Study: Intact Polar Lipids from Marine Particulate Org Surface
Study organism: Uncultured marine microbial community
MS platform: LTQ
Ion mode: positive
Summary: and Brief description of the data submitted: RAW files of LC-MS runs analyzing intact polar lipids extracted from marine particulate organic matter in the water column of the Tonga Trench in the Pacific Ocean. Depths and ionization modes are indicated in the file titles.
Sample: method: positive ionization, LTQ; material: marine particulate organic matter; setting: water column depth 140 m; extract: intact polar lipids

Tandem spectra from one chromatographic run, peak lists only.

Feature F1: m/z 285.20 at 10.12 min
# top, over 50%
109.012,229.088
# high, 20 to 50%
81.088,94.988,122.991,211.144,212.151,230.066
# mid, 5 to 20%
85.010,89.014,96.053,97.099,102.976,111.066,117.111,124.076,137.093,138.076,193.080
# low, up to 5%
98.071,110.151,149.995

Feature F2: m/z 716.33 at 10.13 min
# top, over 50%
285.177,537.065
# high, 20 to 50%
309.231,519.438
# mid, 5 to 20%
283.273,311.295,518.358,535.819,681.382,698.362
# low, up to 5%
699.204

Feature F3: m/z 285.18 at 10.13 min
# top, over 50%
95.087,109.032,122.940,210.990,229.248
# high, 20 to 50%
80.991
# mid, 5 to 20%
85.025,93.014,97.126,103.099,106.984,139.119,162.906
# low, up to 5%
79.037,89.012

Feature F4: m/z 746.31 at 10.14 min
# top, over 50%
285.144,311.251,339.250,549.451,567.267
# high, 20 to 50%
313.272,548.484,565.649,566.420
# mid, 5 to 20%
286.314,312.362,337.146,338.163,710.452,711.396,727.615,728.432
# low, up to 5%
314.338,564.853,579.422,639.433,729.275

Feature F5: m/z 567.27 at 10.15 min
# top, over 50%
311.377,548.435,549.461
# high, 20 to 50%
339.288,492.413
# mid, 5 to 20%
210.976,229.190,239.157,265.154,285.290,286.011,313.282,428.392
# low, up to 5%
244.961,284.295,474.324

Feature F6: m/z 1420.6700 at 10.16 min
# top, over 50%
718.106
# high, 20 to 50%
521.465,522.581,538.667,539.615,719.180,1401.216,1402.444
# mid, 5 to 20%
519.326,536.956,540.497,551.271,700.719,717.036,720.163,721.508,847.015,847.719,930.740,1140.422,1141.483,1183.409,1201.365,1222.995,1329.208,1383.697,1384.728,1403.439

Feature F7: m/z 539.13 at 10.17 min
# top, over 50%
285.214,311.291,519.383,520.407,521.342
# high, 20 to 50%
309.308,445.405,479.153
# mid, 5 to 20%
177.161,211.163,219.117,229.264,235.188,237.213,255.102,281.113,283.125,286.128,310.242,325.226,327.292,446.393,464.194,480.204,481.251,504.816,507.220,510.145

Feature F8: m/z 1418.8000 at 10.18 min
# top, over 50%
1138.986,1140.500,1401.043
# high, 20 to 50%
509.936,525.086,565.525,611.251,636.405,836.878,890.962,912.357,1122.617,1139.653,1258.363,1320.838,1336.417,1340.631,1388.589,1401.665
# mid, 5 to 20%
464.164,551.119,618.331,644.458,847.271,942.523,1086.909,1145.481,1233.740

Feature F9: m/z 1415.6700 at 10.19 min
# top, over 50%
551.215,611.238
# high, 20 to 50%
453.270,473.654,480.141,552.151,563.050,583.002,593.325,612.107,689.322,694.346,786.183,962.636,1136.756,1246.636,1347.006,1363.593,1397.298
# mid, 5 to 20%
408.221,464.003,536.979,596.678,972.752,1073.204,1135.634,1251.485,1386.814

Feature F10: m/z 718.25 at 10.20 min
# top, over 50%
285.217,539.156
# high, 20 to 50%
311.210,521.450,538.177
# mid, 5 to 20%
286.237,309.193,310.361,519.532,520.556,537.092,700.709
# low, up to 5%
682.509,683.465

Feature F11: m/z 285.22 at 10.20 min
# top, over 50%
94.937,211.106,229.133
# high, 20 to 50%
81.014,96.922,108.952,111.035,123.056,137.114
# mid, 5 to 20%
83.017,85.059,89.002,103.085,111.931,151.010,212.075,230.205
# low, up to 5%
78.940,93.064,117.048,131.017,135.091,145.088,173.060,187.189

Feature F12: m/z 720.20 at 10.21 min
# top, over 50%
285.213,311.221,539.152,540.205
# high, 20 to 50%
286.232,312.219,522.526
# mid, 5 to 20%
521.469,538.369,684.375,700.774,702.051
# low, up to 5%
683.355,700.061,701.424

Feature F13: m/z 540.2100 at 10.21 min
# top, over 50%
285.167,311.254,522.530
# high, 20 to 50%
286.189,312.365,521.406
# mid, 5 to 20%
211.118,229.267,237.227
# low, up to 5%
219.159

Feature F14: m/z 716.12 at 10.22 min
# top, over 50%
285.250
# high, 20 to 50%
309.220,519.505,536.382,537.351
# mid, 5 to 20%
283.210,311.323,517.495,518.429,535.355,681.456,698.620
# low, up to 5%
310.230,680.655,697.455,699.267

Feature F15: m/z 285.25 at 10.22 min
# top, over 50%
229.107
# high, 20 to 50%
80.882,96.999,109.121,211.115
# mid, 5 to 20%
95.134,110.884,117.126,122.981,136.995,187.234,193.155
# low, up to 5%
125.074,136.174,173.217

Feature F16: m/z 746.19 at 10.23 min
# top, over 50%
285.174,311.307,339.316,566.403,567.277
# high, 20 to 50%
286.248,312.368,313.296,548.375,549.349,565.382,727.236
# mid, 5 to 20%
314.280,337.217,338.133,533.483,547.335,579.491,657.382,685.474,710.439,711.567,726.430,728.205
# low, up to 5%
305.130,563.936,640.758,667.330

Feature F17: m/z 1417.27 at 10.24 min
# top, over 50%
514.132,553.235,554.075,1093.377
# high, 20 to 50%
405.957,484.236,510.038,519.147,541.074,551.898,597.269,599.562,612.022,804.814,1049.434,1100.020,1192.127,1367.315,1383.369
# mid, 5 to 20%
559.895,760.119,806.766,838.946,1104.682,1138.625,1152.950,1398.465,1415.448

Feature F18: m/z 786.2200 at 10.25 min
# top, over 50%
333.179,606.445,607.469
# high, 20 to 50%
331.204,332.189
# mid, 5 to 20%
239.225,241.156,257.109,305.294,335.319,359.296,515.332,588.454,589.515,605.500,727.156,739.400,750.487,751.316,755.189,767.370,768.370,769.379
# low, up to 5%
361.362,419.195,495.252,514.374,587.555

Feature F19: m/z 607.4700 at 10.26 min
# top, over 50%
473.379,514.509,515.578,589.396
# high, 20 to 50%
185.177,209.241,213.182,233.214,237.222,255.996,257.202,259.318,295.051,297.165,327.328,335.310,349.411,353.308,361.949,365.245,431.355,468.547,496.471,497.538,529.248,532.627,548.745,588.231

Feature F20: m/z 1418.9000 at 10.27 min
# top, over 50%
552.437,1138.363,1328.629,1398.628
# high, 20 to 50%
394.026,470.097,516.331,525.257,601.383,613.171,880.589,1160.584,1183.116,1330.429,1375.659,1384.184,1399.854,1401.288,1402.805
# mid, 5 to 20%
615.512,656.752,808.256,885.845,905.708,1141.583,1164.165,1256.005,1329.508

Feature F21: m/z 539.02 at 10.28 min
# top, over 50%
285.162,519.384
# high, 20 to 50%
311.258,520.408,521.481
# mid, 5 to 20%
211.070,217.230,229.155,235.112,237.128,283.211,309.279,445.465,479.208,501.273,511.289
# low, up to 5%
255.187,284.246,286.284,310.224,446.374,480.135,493.269,523.301

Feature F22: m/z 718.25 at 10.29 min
# top, over 50%
285.231,311.228,538.921
# high, 20 to 50%
521.445
# mid, 5 to 20%
286.230,309.232,310.342,520.417,537.165,700.241
# low, up to 5%
519.394,683.451,701.089

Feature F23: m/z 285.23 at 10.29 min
# top, over 50%
95.043,229.186
# high, 20 to 50%
81.020,97.117,109.070,123.049,137.170,211.083
# mid, 5 to 20%
85.040,88.939,103.007,212.160,230.108
# low, up to 5%
124.108,149.177,150.919

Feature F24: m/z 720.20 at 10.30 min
# top, over 50%
285.213,311.253,539.054,540.115
# high, 20 to 50%
286.237,312.205,522.476
# mid, 5 to 20%
521.411,538.130,700.266,700.966,701.968
# low, up to 5%
683.695,684.530

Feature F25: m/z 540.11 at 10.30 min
# top, over 50%
285.257,286.276,311.251,521.434,522.526
# high, 20 to 50%
312.315
# mid, 5 to 20%
211.090,212.144,219.003,229.211,230.205,237.295
# low, up to 5%
219.938,238.214,256.052

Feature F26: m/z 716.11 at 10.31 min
# top, over 50%
285.255,309.174,536.382
# high, 20 to 50%
518.430,519.436,535.250,537.423
# mid, 5 to 20%
283.216,310.256,311.270,517.549,680.375,681.376,698.379,699.107
# low, up to 5%
697.494

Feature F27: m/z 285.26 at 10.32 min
# top, over 50%
95.031,229.203
# high, 20 to 50%
97.032,109.051,123.109,211.126
# mid, 5 to 20%
80.929,82.943,85.035,88.996,93.129,103.092,111.060,137.081,193.192
# low, up to 5%
136.151

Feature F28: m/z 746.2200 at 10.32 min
# top, over 50%
285.199,566.464
# high, 20 to 50%
286.143,311.311,312.289,313.217,338.349,548.623,565.712,567.166,726.601,727.462,728.751
# mid, 5 to 20%
310.307,339.261,469.193,493.482,517.367,547.998,579.346,605.620,657.310,667.399,692.322,702.501,709.441,710.504,713.424

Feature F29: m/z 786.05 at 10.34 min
# top, over 50%
331.233,333.311,605.382,606.410,607.384
# high, 20 to 50%
332.363,749.434,750.487,755.161,766.845,767.579,768.420
# mid, 5 to 20%
239.176,255.125,257.141,305.199,328.728,359.184,495.383,514.463,515.505,587.466,588.613,589.483,727.242,739.325,751.503,752.517

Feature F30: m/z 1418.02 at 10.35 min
# top, over 50%
611.078,1139.297
# high, 20 to 50%
493.198,554.389,1140.545,1385.595,1386.597,1388.209,1397.499,1400.644
# mid, 5 to 20%
465.244,481.350,536.686,551.308,552.187,569.674,603.114,612.511,806.059,1000.991,1080.452,1124.678,1206.658,1222.018,1254.853,1327.138,1380.255,1399.175

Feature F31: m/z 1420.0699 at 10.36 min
# top, over 50%
521.454,539.047,718.231
# high, 20 to 50%
717.603
# mid, 5 to 20%
519.417,700.756,716.448,719.399
# low, up to 5%
522.289,720.197,1400.436

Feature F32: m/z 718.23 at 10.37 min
# top, over 50%
285.165,311.177
# high, 20 to 50%
521.338,538.640,539.412
# mid, 5 to 20%
286.287,700.005
# low, up to 5%
283.003,536.936,683.364,700.947

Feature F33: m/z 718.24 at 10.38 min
# top, over 50%
285.206,311.146,538.946
# high, 20 to 50%
521.538
# mid, 5 to 20%
286.223,309.213,520.608,537.242,700.885
# low, up to 5%
519.497,683.391,700.046

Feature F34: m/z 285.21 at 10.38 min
# top, over 50%
229.122
# high, 20 to 50%
80.902,94.935,97.024,109.057,111.038,123.007,211.099
# mid, 5 to 20%
82.999,85.082,96.077,103.070,137.098,230.206
# low, up to 5%
79.000,99.041,124.979,145.158,151.108,193.097

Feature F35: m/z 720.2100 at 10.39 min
# top, over 50%
285.200,311.225,539.189,540.132
# high, 20 to 50%
286.184,312.245,522.471
# mid, 5 to 20%
521.416,538.431,684.416,700.744,701.854
# low, up to 5%
699.780

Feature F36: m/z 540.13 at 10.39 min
# top, over 50%
285.170,311.226,521.424,522.442
# high, 20 to 50%
286.221,312.218
# mid, 5 to 20%
211.135,218.989,229.167,230.234,237.247,255.177
# low, up to 5%
211.989

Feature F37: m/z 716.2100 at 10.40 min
# top, over 50%
285.189,537.205
# high, 20 to 50%
309.299,519.414,536.384
# mid, 5 to 20%
283.144,311.291,518.415,535.485,681.414,698.621
# low, up to 5%
310.243,517.331,680.385,699.348

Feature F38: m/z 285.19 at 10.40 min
# top, over 50%
229.164
# high, 20 to 50%
95.005,109.070,111.056,123.122,211.123
# mid, 5 to 20%
137.120,149.070
# low, up to 5%
81.939,92.897,97.024,103.076,151.088,167.116

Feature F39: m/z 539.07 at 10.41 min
# top, over 50%
285.275,311.228,519.376,520.435,521.394
# high, 20 to 50%
309.301
# mid, 5 to 20%
211.103,219.161,229.144,237.200,281.022,283.189,286.300,310.283,445.366,446.368,463.415,479.142,480.245,481.182,501.273
# low, up to 5%
161.118,255.090,427.349,494.405,502.499,504.735

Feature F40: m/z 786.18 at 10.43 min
# top, over 50%
333.208,607.493
# high, 20 to 50%
331.219,606.451
# mid, 5 to 20%
241.185,257.224,305.228,332.192,335.224,359.269,497.332,515.427,589.417,605.557,751.374,755.107,768.506,769.431
# low, up to 5%
239.222,255.145,259.134,495.351,533.296,588.664,750.356

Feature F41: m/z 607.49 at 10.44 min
# top, over 50%
305.264,333.218,432.311,514.870,515.536,588.601,589.625
# high, 20 to 50%
237.258,239.134,251.183,257.100,277.011,278.345,287.234,307.108,321.301,335.776,355.426,403.349,416.207,426.316,439.416,449.351,507.321,532.341,551.466,564.104,579.850

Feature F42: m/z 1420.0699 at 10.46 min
# top, over 50%
718.279
# high, 20 to 50%
521.422,539.047
# mid, 5 to 20%
700.317,701.096,717.479
# low, up to 5%
683.521,716.221,719.392,720.253,1401.511

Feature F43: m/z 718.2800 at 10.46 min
# top, over 50%
285.264,311.290,539.233
# high, 20 to 50%
521.485
# mid, 5 to 20%
520.250,538.417,539.886,683.610,699.593
# low, up to 5%
287.296

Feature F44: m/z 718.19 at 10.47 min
# top, over 50%
285.185,311.235,538.939
# high, 20 to 50%
521.482
# mid, 5 to 20%
286.291,309.270,310.278,520.589,537.176,700.792
# low, up to 5%
519.395,683.569

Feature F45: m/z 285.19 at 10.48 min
# top, over 50%
95.037,108.980,123.070,211.031,229.205
# high, 20 to 50%
81.044,97.001,111.016,137.108
# mid, 5 to 20%
83.071,85.054,89.050,103.028,117.016,151.090,193.191,212.207,230.258
# low, up to 5%
125.113,131.006,173.174

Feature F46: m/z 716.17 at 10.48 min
# top, over 50%
285.204,309.267,518.353,536.382,537.347
# high, 20 to 50%
519.400
# mid, 5 to 20%
283.167,284.213,310.369,311.217,517.419,535.344,681.399,697.577,698.669
# low, up to 5%
680.299

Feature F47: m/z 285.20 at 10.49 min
# top, over 50%
95.088,229.215
# high, 20 to 50%
81.089,97.056,109.016,123.121,137.035,210.929
# mid, 5 to 20%
89.087,93.083,103.018,111.042,131.112,193.146
# low, up to 5%
78.904,151.064

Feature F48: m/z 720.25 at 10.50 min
# top, over 50%
285.198,538.995,540.076
# high, 20 to 50%
286.197,311.219,312.215,522.430
# mid, 5 to 20%
521.432,700.635,702.028
# low, up to 5%
684.456,701.323

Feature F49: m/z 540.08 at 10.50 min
# top, over 50%
285.155,311.150,522.463
# high, 20 to 50%
286.222,312.291,521.442
# mid, 5 to 20%
211.082,219.182,229.131,237.228
# low, up to 5%
220.209,230.210,238.006,255.174

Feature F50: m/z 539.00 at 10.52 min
# top, over 50%
285.179,311.265,519.378,521.437
# high, 20 to 50%
229.177,520.510
# mid, 5 to 20%
211.122,219.223,237.268,255.129,283.231,309.262,445.382,501.304
# low, up to 5%
217.272,235.242,475.310,479.317

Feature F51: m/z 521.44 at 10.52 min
# top, over 50%
237.234,447.531,476.423,491.239
# high, 20 to 50%
211.058,282.328,283.086,285.264,429.250,458.331,463.291,475.260,502.288
# mid, 5 to 20%
150.140,201.211,223.219,272.902,281.095,304.921,309.235,406.065,409.659,428.017,464.399,474.266,478.511,503.218,504.938
